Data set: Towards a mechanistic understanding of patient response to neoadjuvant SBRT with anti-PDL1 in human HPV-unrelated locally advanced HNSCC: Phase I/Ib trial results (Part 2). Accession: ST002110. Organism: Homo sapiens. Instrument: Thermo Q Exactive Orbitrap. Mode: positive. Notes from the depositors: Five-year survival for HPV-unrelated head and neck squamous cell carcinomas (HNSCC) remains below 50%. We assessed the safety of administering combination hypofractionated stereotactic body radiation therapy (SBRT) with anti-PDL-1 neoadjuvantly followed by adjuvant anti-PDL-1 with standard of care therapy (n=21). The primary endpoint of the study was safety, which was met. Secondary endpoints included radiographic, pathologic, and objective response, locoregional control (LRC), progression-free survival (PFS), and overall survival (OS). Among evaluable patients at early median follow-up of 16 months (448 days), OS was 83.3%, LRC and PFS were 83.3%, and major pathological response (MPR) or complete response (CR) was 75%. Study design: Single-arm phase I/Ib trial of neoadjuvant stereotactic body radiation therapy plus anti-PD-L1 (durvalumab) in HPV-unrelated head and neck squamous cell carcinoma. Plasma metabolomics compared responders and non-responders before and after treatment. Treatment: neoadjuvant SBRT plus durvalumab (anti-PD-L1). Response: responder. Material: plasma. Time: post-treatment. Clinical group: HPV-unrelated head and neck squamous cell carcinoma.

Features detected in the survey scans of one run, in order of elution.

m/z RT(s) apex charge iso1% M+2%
308.887 251 4.3e4 - - -
202.029 251 3.8e4 - - -
164.995 251 1.3e5 - - -
142.123 251 5.6e4 - - -
181.996 251 5.5e4 - - -
118.527 251 5.4e4 - - -
101.011 251 4.3e4 - - -
141.951 251 4.2e4 - - -
136.022 251 3.9e4 - - -
236.938 252 1.2e5 - - -
173.078 252 4.4e4 - - -
215.010 252 4.2e4 - - -
164.006 252 7.0e4 - - -
235.180 252 4.9e4 - - -
312.899 252 4.2e4 - - -
169.006 253 3.2e4 - - -
124.978 253 4.8e4 - - -
193.006 253 3.1e4 - - -
113.060 254 3.5e4 - - -
91.009 254 4.8e4 - - -
122.060 254 3.7e4 - - -
347.012 254 3.4e4 - - -
139.112 254 3.2e4 - - -
101.011 255 3.9e4 - - -
191.001 255 2.9e4 - - -
212.003 256 3.5e4 - - -
109.101 256 2.9e4 - - -
90.008 257 8.7e4 - - -
236.957 257 7.1e4 - - -
193.930 257 3.4e4 - - -
237.954 257 6.7e4 - - -
128.971 257 4.1e4 - - -
250.941 257 3.4e4 - - -
235.180 257 2.9e4 - - -
187.981 257 3.0e4 - - -
354.012 258 3.2e4 - - -
209.003 258 3.7e4 - - -
228.232 258 3.1e4 - - -
118.527 260 3.3e4 - - -
110.522 260 4.3e5 - - -
165.994 260 2.8e4 - - -
135.084 260 2.8e4 - - -
194.117 260 2.6e4 - - -
91.009 261 3.1e4 - - -
101.012 261 4.8e4 - - -
354.932 261 3.2e4 - - -
347.013 262 3.0e4 - - -
129.054 262 2.8e4 - - -
97.040 262 2.5e4 - - -
101.096 262 2.1e4 - - -
105.520 262 3.3e4 - - -
133.530 263 4.7e4 - - -
138.055 263 3.0e4 - - -
132.035 263 6.6e4 - - -
86.084 263 4.0e4 - - -
110.522 264 3.7e5 - - -
113.518 264 4.1e4 - - -
190.050 264 3.4e4 - - -
217.959 264 3.0e4 - - -
269.902 264 2.9e4 - - -
221.994 264 2.7e4 - - -
83.536 264 2.4e4 - - -
83.085 264 2.2e4 - - -
142.097 265 2.9e4 - - -
127.087 265 2.9e4 - - -
113.107 265 2.7e4 - - -
129.102 265 2.6e4 - - -
129.054 266 2.7e4 - - -
117.934 266 2.8e4 - - -
164.002 266 2.7e4 - - -
138.055 266 2.6e4 - - -
94.545 266 3.2e4 - - -
112.076 266 2.3e4 - - -
136.925 267 3.0e4 - - -
195.138 267 2.4e4 - - -
99.080 267 3.0e4 - - -
116.082 267 2.8e4 - - -
187.931 268 2.5e4 - - -
173.080 268 2.9e4 - - -
129.054 268 2.1e4 - - -
166.980 269 2.6e4 - - -
110.522 269 2.3e5 - - -
205.122 269 2.9e4 - - -
173.984 269 2.5e4 - - -
250.941 270 3.1e4 - - -
171.138 270 2.9e4 - - -
190.050 270 2.8e4 - - -
99.092 270 2.7e4 - - -
153.938 270 2.4e4 - - -
208.039 270 2.2e4 - - -
116.082 270 2.3e4 - - -
101.096 270 2.2e4 - - -
148.933 271 2.5e4 - - -
193.999 271 2.4e4 - - -
83.085 271 2.2e4 - - -
110.522 271 2.0e5 - - -
129.102 271 2.8e4 - - -
97.065 271 2.5e4 - - -
88.004 271 2.2e4 - - -
92.071 271 2.1e4 - - -
183.985 272 2.5e4 - - -
109.022 273 1.4e5 - - -
145.960 273 2.6e4 - - -
70.013 273 2.6e4 - - -
118.028 274 3.4e4 - - -
126.055 274 2.6e4 - - -
250.941 274 2.9e4 - - -
195.138 274 2.6e4 - - -
195.088 274 2.4e4 - - -
129.102 274 2.4e4 - - -
129.018 274 2.8e4 - - -
129.054 274 2.3e4 - - -
152.036 274 2.2e4 - - -
115.039 274 2.0e4 - - -
105.520 275 2.5e4 - - -
97.040 275 2.5e4 - - -
199.976 275 2.1e4 - - -
69.994 275 2.1e4 - - -
217.959 275 2.8e4 - - -
129.054 276 2.3e4 - - -
111.044 276 2.1e4 - - -
106.050 277 2.3e4 - - -
195.088 277 2.2e4 - - -
115.039 278 2.5e4 - - -
228.232 278 3.1e4 - - -
142.086 279 2.8e4 - - -
88.004 279 2.7e4 - - -
136.022 279 2.2e4 - - -
163.940 279 2.8e4 - - -
170.949 279 2.8e4 - - -
153.938 279 3.2e4 - - -
166.981 279 2.5e4 - - -
145.134 279 2.5e4 - - -
182.948 279 2.3e4 - - -
147.029 280 3.1e4 - - -
103.956 280 2.5e4 - - -
197.117 280 2.5e4 - - -
116.082 280 2.4e4 - - -
229.011 280 2.3e4 - - -
159.084 280 2.3e4 - - -
173.117 280 2.2e4 - - -
234.133 280 2.1e4 - - -
321.885 280 2.7e4 - - -
292.887 280 2.7e4 - - -
113.107 280 2.7e4 - - -
118.943 280 2.6e4 - - -
185.154 280 2.5e4 - - -
155.070 280 2.4e4 - - -
157.949 280 2.3e4 - - -
111.044 280 2.1e4 - - -
144.043 280 2.5e4 - - -
129.055 280 2.4e4 - - -
99.014 281 1.1e5 - - -
101.096 281 2.4e4 - - -
221.994 282 2.0e4 - - -
150.014 282 1.9e4 - - -
121.971 282 2.9e4 - - -
240.987 282 2.6e4 - - -
129.091 282 2.3e4 - - -
97.040 283 3.0e4 - - -
191.993 283 2.2e4 - - -
109.022 284 6.4e4 - - -
105.520 284 2.9e4 - - -
190.050 284 2.0e4 - - -
135.117 284 2.5e4 - - -
165.091 284 2.4e4 - - -
117.935 284 2.3e4 - - -
123.117 285 2.9e4 - - -
107.019 285 3.1e4 - - -
144.961 285 2.9e4 - - -
173.081 285 2.8e4 - - -
173.960 285 2.3e4 - - -
84.960 285 2.2e4 - - -
118.943 285 2.0e4 - - -
125.961 286 2.9e4 - - -
109.022 286 8.8e4 - - -
95.044 286 3.0e4 - - -
88.004 286 2.6e4 - - -
120.965 286 2.5e4 - - -
326.937 286 2.0e4 - - -
118.527 287 2.4e4 - - -
102.536 288 2.0e4 - - -
151.075 288 2.8e4 - - -
241.216 288 2.3e4 - - -
209.154 288 2.1e4 - - -
99.014 288 9.5e4 - - -
187.931 289 2.4e4 - - -
240.987 289 2.1e4 - - -
292.887 289 2.8e4 - - -
148.933 289 2.6e4 - - -
296.863 289 2.5e4 - - -
119.014 289 2.3e4 - - -
113.107 289 2.1e4 - - -
294.862 289 2.0e4 - - -
155.933 290 2.4e4 - - -
182.948 290 2.3e4 - - -
135.102 290 2.4e4 - - -
129.091 290 2.4e4 - - -
103.956 290 2.3e4 - - -
159.945 293 2.0e4 - - -
217.959 293 1.9e4 - - -
276.896 293 2.9e4 - - -
149.988 293 2.2e4 - - -
165.091 293 2.1e4 - - -
137.060 293 1.9e4 - - -
189.980 294 2.3e4 - - -
228.232 294 2.5e4 - - -
292.887 294 2.5e4 - - -
163.998 294 2.1e4 - - -
304.891 294 2.7e4 - - -
99.014 295 8.9e4 - - -
267.901 295 2.7e4 - - -
213.185 295 2.5e4 - - -
296.863 295 2.2e4 - - -
200.991 295 2.6e4 - - -
153.938 296 3.3e4 - - -
241.216 296 2.3e4 - - -
125.961 296 2.1e4 - - -
159.006 296 2.1e4 - - -
189.997 296 2.0e4 - - -
217.954 296 2.2e4 - - -
95.044 296 2.0e4 - - -
139.039 297 2.4e4 - - -
88.004 297 2.3e4 - - -
